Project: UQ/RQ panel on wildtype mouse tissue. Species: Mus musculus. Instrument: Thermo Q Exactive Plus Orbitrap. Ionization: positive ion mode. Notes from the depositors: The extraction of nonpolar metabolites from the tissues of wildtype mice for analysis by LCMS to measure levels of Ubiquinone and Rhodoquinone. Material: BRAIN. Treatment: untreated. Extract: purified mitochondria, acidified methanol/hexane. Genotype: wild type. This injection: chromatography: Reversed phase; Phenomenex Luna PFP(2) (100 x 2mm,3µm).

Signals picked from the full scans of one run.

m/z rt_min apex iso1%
652.451 4.56 4.6e5 49
744.567 4.56 3.8e5 -
876.683 4.56 3.3e5 -
854.714 4.56 3.2e5 -
857.636 4.56 2.4e5 -
758.574 4.56 2.4e5 76
644.490 4.56 2.1e5 -
708.498 4.56 2.1e5 45
950.755 4.56 1.9e5 66
644.637 4.56 1.8e5 -
720.590 4.56 1.6e5 44
750.654 4.56 1.5e5 -
756.615 4.56 1.2e5 -
958.725 4.56 1.1e5 -
624.418 4.57 7.2e5 -
936.750 4.57 6.7e5 -
700.574 4.57 5.5e5 54
680.477 4.57 4.2e5 43
714.589 4.57 3.3e5 63
938.789 4.57 3.2e5 -
610.620 4.57 1.9e5 -
772.604 4.57 1.9e5 60
844.646 4.57 1.8e5 -
954.798 4.57 1.2e5 -
719.535 4.57 1.2e5 -
966.741 4.57 1.1e5 -
757.618 4.57 1.1e5 -
921.762 4.57 1.1e5 -
960.757 4.58 2.0e5 -
934.734 4.58 1.7e5 68
918.732 4.58 1.3e5 82
611.613 4.59 3.6e5 -
679.454 4.59 1.9e5 -
696.474 4.59 1.9e5 43
820.664 4.60 7.3e5 50
706.627 4.60 1.8e5 51
793.612 4.61 3.8e5 -
604.510 4.61 2.8e5 -
767.602 4.62 4.0e5 52
852.681 4.62 3.9e5 27
867.647 4.62 1.3e5 -
647.460 4.63 1.1e6 46
939.830 4.63 3.8e5 68
961.801 4.63 1.7e5 63
614.546 4.63 1.2e5 48
960.769 4.63 1.2e5 -
662.595 4.64 2.4e5 46
780.674 4.67 1.5e5 -
630.631 4.67 1.2e5 -
714.590 4.67 1.2e5 -
720.650 4.67 1.1e5 56
866.641 4.68 2.4e5 -
618.562 4.68 2.2e5 -
976.772 4.68 2.0e5 60
916.743 4.68 1.6e5 64
860.695 4.68 1.5e5 -
908.766 4.68 1.2e5 -
924.269 4.69 5.5e5 87
934.756 4.69 2.0e5 63
778.685 4.69 1.8e5 -
619.569 4.69 1.5e5 30
906.719 4.70 1.7e5 -
696.473 4.70 1.7e5 43
623.385 4.71 8.8e5 43
676.610 4.71 1.3e5 40
775.558 4.71 1.1e5 -
750.521 4.72 1.1e6 55
722.515 4.72 3.6e5 50
614.624 4.72 3.0e5 -
773.444 4.72 2.3e5 -
817.459 4.72 1.3e5 -
774.563 4.72 1.2e5 -
708.510 4.73 1.3e7 48
792.597 4.73 6.6e5 55
762.556 4.73 5.9e5 55
632.637 4.73 2.7e5 39
764.567 4.73 2.6e5 42
975.768 4.73 2.5e5 -
807.403 4.73 2.0e5 81
806.403 4.73 1.3e5 -
663.454 4.74 1.2e8 46
680.479 4.74 3.7e7 47
736.541 4.74 5.9e6 51
607.391 4.74 4.3e6 42
685.435 4.74 3.0e6 47
701.408 4.74 2.6e6 46
812.696 4.74 2.4e6 49
794.693 4.74 8.9e5 53
663.688 4.74 8.2e5 47
663.220 4.74 7.8e5 50
726.460 4.74 5.8e5 55
830.704 4.74 2.8e5 37
663.756 4.74 2.7e5 46
663.152 4.74 2.6e5 51
680.724 4.74 2.2e5 58
680.234 4.74 2.1e5 56
892.690 4.74 1.8e5 77
806.571 4.74 1.7e5 63
721.504 4.74 1.6e5 -
824.696 4.74 1.5e5 -
